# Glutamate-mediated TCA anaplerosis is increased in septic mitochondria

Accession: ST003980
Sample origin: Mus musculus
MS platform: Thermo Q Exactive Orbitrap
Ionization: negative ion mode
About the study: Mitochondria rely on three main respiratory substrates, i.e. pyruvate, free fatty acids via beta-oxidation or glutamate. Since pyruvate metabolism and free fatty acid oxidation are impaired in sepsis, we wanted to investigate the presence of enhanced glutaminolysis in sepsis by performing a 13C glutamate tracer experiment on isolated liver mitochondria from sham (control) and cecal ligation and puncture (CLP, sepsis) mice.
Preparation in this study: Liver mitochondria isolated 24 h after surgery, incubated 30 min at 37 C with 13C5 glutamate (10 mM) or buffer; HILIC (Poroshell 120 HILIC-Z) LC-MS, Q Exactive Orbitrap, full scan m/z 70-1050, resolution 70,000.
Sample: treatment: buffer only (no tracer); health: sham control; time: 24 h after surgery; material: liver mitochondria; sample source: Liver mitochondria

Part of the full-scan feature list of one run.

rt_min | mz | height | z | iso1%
1.56 | 341.071 | 2.3e5 | - | -
1.57 | 79.957 | 1.3e6 | - | -
1.57 | 99.146 | 3.8e5 | - | -
1.57 | 243.063 | 3.2e5 | - | -
1.57 | 145.062 | 2.9e5 | - | -
1.57 | 503.174 | 2.1e5 | - | -
1.57 | 203.057 | 2.0e5 | - | -
1.57 | 746.254 | 2.0e5 | - | -
1.58 | 101.025 | 1.5e6 | - | -
1.58 | 99.147 | 1.4e6 | - | -
1.58 | 452.136 | 8.6e5 | - | -
1.58 | 71.014 | 8.4e5 | - | -
1.58 | 87.045 | 8.2e5 | - | -
1.58 | 99.259 | 4.1e5 | - | -
1.58 | 134.047 | 3.7e5 | - | -
1.58 | 71.014 | 3.6e5 | - | -
1.59 | 75.009 | 1.1e6 | - | -
1.59 | 99.009 | 3.9e5 | - | -
1.59 | 609.190 | 3.3e5 | - | -
1.59 | 267.074 | 2.9e5 | - | -
1.59 | 125.025 | 2.7e5 | - | -
1.59 | 684.190 | 2.6e5 | - | -
1.59 | 174.114 | 2.6e5 | - | -
1.59 | 476.164 | 2.4e5 | - | -
1.60 | 458.189 | 7.5e5 | - | -
1.60 | 73.030 | 3.2e5 | - | -
1.60 | 341.176 | 2.1e5 | - | -
1.61 | 71.014 | 8.6e5 | - | -
1.61 | 87.009 | 4.5e5 | - | -
1.61 | 181.010 | 4.2e5 | - | -
1.61 | 551.209 | 2.9e5 | - | -
1.62 | 159.103 | 8.4e5 | - | -
1.62 | 129.056 | 2.2e5 | - | -
1.63 | 79.957 | 1.2e6 | - | -
1.63 | 128.036 | 2.8e5 | - | -
1.63 | 515.211 | 2.4e5 | - | -
1.63 | 683.150 | 2.3e5 | - | -
1.63 | 117.124 | 2.2e5 | - | -
1.64 | 221.067 | 2.1e6 | - | -
1.64 | 119.035 | 1.1e6 | - | -
1.65 | 105.038 | 9.7e5 | - | -
1.66 | 550.212 | 5.7e5 | - | -
1.66 | 341.049 | 1.9e5 | - | -
1.67 | 529.227 | 3.9e5 | 1 | 32
1.67 | 556.167 | 2.4e5 | - | -
1.68 | 221.067 | 1.8e6 | - | -
1.68 | 179.057 | 1.5e6 | - | -
1.68 | 493.144 | 3.0e5 | - | -
1.68 | 145.062 | 2.8e5 | - | -
1.68 | 116.035 | 2.0e5 | - | -
1.69 | 121.030 | 7.4e5 | - | -
1.70 | 341.099 | 3.0e6 | - | -
1.70 | 89.025 | 2.1e6 | - | -
1.70 | 208.060 | 1.1e6 | - | -
1.70 | 161.046 | 8.5e5 | - | -
1.70 | 122.025 | 6.6e5 | - | -
1.70 | 87.009 | 5.0e5 | - | -
1.71 | 401.119 | 1.1e6 | - | -
1.71 | 103.040 | 8.1e5 | - | -
1.71 | 180.088 | 7.4e5 | - | -
1.71 | 94.030 | 6.7e5 | - | -
1.71 | 559.237 | 4.2e5 | - | -
1.72 | 159.103 | 9.6e5 | 1 | 11
1.72 | 401.120 | 8.5e5 | - | -
1.72 | 341.099 | 2.4e6 | - | -
1.72 | 113.025 | 7.0e5 | - | -
1.72 | 159.030 | 4.7e5 | - | -
1.72 | 186.114 | 2.2e5 | - | -
1.72 | 111.009 | 2.1e5 | - | -
1.73 | 89.024 | 1.8e6 | - | -
1.73 | 71.014 | 5.3e5 | - | -
1.75 | 221.067 | 1.2e6 | - | -
1.75 | 208.060 | 1.0e6 | - | -
1.75 | 180.088 | 6.7e5 | - | -
1.75 | 113.025 | 5.0e5 | - | -
1.76 | 99.147 | 8.1e5 | - | -
1.76 | 99.147 | 2.9e5 | - | -
1.76 | 71.014 | 2.8e5 | - | -
1.77 | 765.227 | 6.8e5 | - | -
1.77 | 550.214 | 2.2e5 | - | -
1.78 | 79.957 | 1.1e6 | - | -
1.79 | 212.076 | 4.5e6 | - | -
1.79 | 103.040 | 1.1e6 | - | -
1.79 | 101.025 | 1.0e6 | - | -
1.79 | 87.045 | 9.1e5 | - | -
1.79 | 180.088 | 6.3e5 | - | -
1.79 | 114.020 | 2.4e5 | - | -
1.80 | 400.094 | 2.5e5 | - | -
1.81 | 490.162 | 9.1e5 | 1 | 21
1.81 | 522.185 | 3.2e5 | 1 | 31
1.81 | 766.230 | 2.6e5 | - | -
1.81 | 208.075 | 1.9e5 | - | -
1.82 | 75.917 | 3.1e6 | - | -
1.83 | 221.025 | 2.1e6 | - | -
1.83 | 79.957 | 1.4e6 | - | -
1.83 | 914.275 | 2.6e5 | 1 | 41
1.84 | 179.015 | 1.5e6 | - | -
1.84 | 208.060 | 1.1e6 | - | -
1.84 | 121.030 | 7.1e5 | - | -
1.84 | 425.087 | 2.3e5 | - | -
1.85 | 178.958 | 1.5e6 | - | -
1.85 | 223.021 | 1.1e6 | 1 | 7
1.85 | 134.048 | 7.0e5 | 1 | 6
1.85 | 116.072 | 6.1e5 | - | -
1.85 | 263.036 | 5.2e5 | - | -
1.85 | 129.020 | 2.0e5 | - | -
1.86 | 341.106 | 9.8e5 | - | -
1.86 | 417.138 | 8.1e5 | - | -
1.86 | 632.185 | 3.2e5 | 1 | 31
1.88 | 221.025 | 2.9e6 | 1 | 5
1.88 | 181.010 | 2.8e6 | - | -
1.88 | 178.958 | 1.7e6 | - | -
1.88 | 183.006 | 5.2e5 | - | -
1.88 | 166.995 | 3.4e5 | - | -
1.89 | 179.015 | 1.9e6 | 1 | 5
1.89 | 208.060 | 8.0e5 | - | -
1.89 | 121.030 | 7.6e5 | - | -
1.89 | 122.025 | 6.5e5 | - | -
1.89 | 158.952 | 2.2e5 | - | -
1.93 | 208.061 | 5.4e5 | - | -
1.94 | 483.135 | 9.1e5 | - | -
1.94 | 423.113 | 5.4e5 | - | -
1.94 | 75.916 | 4.0e5 | - | -
1.94 | 267.147 | 2.2e5 | - | -
1.97 | 142.991 | 3.7e5 | - | -
1.98 | 178.958 | 1.7e6 | - | -
1.99 | 221.025 | 2.3e6 | - | -
1.99 | 102.976 | 1.5e6 | - | -
1.99 | 139.000 | 3.7e5 | - | -
2.00 | 94.030 | 5.6e5 | - | -
2.00 | 203.105 | 2.6e5 | - | -
2.01 | 140.995 | 3.8e5 | - | -
2.01 | 192.974 | 2.6e5 | - | -
2.01 | 401.121 | 2.2e5 | - | -
2.01 | 119.035 | 1.9e5 | - | -
2.05 | 207.010 | 4.3e5 | - | -
2.06 | 781.234 | 2.2e5 | 1 | 31
2.07 | 417.139 | 8.2e5 | - | -
2.08 | 208.061 | 4.9e5 | - | -
2.08 | 113.025 | 2.9e5 | - | -
2.09 | 221.025 | 2.3e6 | - | -
2.09 | 179.015 | 2.0e6 | - | -
2.09 | 256.992 | 2.1e5 | - | -
2.09 | 75.917 | 1.9e5 | - | -
2.11 | 164.999 | 3.0e5 | - | -
2.13 | 291.990 | 2.2e5 | - | -
2.14 | 221.025 | 2.2e6 | - | -
2.14 | 148.044 | 5.7e5 | 1 | 8
2.14 | 244.131 | 3.1e5 | - | -
2.15 | 89.025 | 5.6e5 | - | -
2.16 | 249.979 | 2.9e5 | - | -
2.18 | 433.122 | 3.6e5 | - | -
2.18 | 765.227 | 3.4e5 | 1 | 44
2.18 | 75.916 | 2.3e5 | - | -
2.18 | 743.246 | 2.1e5 | - | -
2.18 | 719.202 | 2.0e5 | - | -
2.18 | 415.111 | 2.0e5 | - | -
2.28 | 258.147 | 3.2e5 | 1 | 14
2.29 | 232.976 | 2.2e5 | - | -
2.34 | 130.088 | 2.6e6 | - | -
2.35 | 141.017 | 2.9e6 | - | -
2.35 | 161.046 | 5.3e5 | - | -
2.35 | 173.094 | 2.7e5 | 1 | 10
2.39 | 208.061 | 4.3e5 | - | -
2.44 | 141.017 | 2.6e6 | - | -
2.57 | 141.017 | 2.6e6 | - | -
2.57 | 472.206 | 4.0e5 | - | -
2.59 | 208.061 | 3.6e5 | - | -
2.62 | 208.071 | 3.1e5 | 1 | 9
2.71 | 180.067 | 1.6e6 | - | -
2.71 | 121.030 | 8.7e5 | - | -
2.71 | 212.091 | 6.9e5 | - | -
2.71 | 208.061 | 3.5e5 | - | -
2.76 | 452.136 | 1.3e6 | 1 | 17
2.77 | 208.071 | 2.8e5 | 1 | 9
2.79 | 243.063 | 6.0e5 | - | -
2.83 | 361.143 | 2.0e5 | - | -
2.87 | 187.109 | 1.0e6 | - | -
2.91 | 360.099 | 7.7e5 | 1 | 12
2.92 | 151.027 | 2.7e6 | 1 | 5
2.95 | 173.094 | 2.4e5 | - | -
2.96 | 217.120 | 1.1e6 | 1 | 10
2.96 | 208.061 | 3.6e5 | - | -
2.99 | 141.017 | 3.2e6 | - | -
3.01 | 89.025 | 5.5e5 | - | -
3.02 | 208.071 | 2.8e5 | 1 | 9
3.23 | 94.030 | 6.7e5 | - | -
3.23 | 146.025 | 4.3e5 | - | -
3.23 | 162.020 | 3.2e5 | - | -
3.24 | 141.017 | 4.3e6 | - | -
3.24 | 159.103 | 1.1e6 | - | -
3.24 | 148.041 | 8.8e5 | - | -
3.24 | 127.015 | 8.2e5 | - | -
3.24 | 122.025 | 7.6e5 | - | -
3.24 | 117.020 | 2.6e5 | - | -
3.35 | 99.009 | 2.8e5 | - | -
3.35 | 208.071 | 2.6e5 | - | -
3.40 | 341.110 | 3.1e6 | - | -
3.45 | 208.071 | 2.5e5 | - | -
3.48 | 159.103 | 9.3e5 | - | -
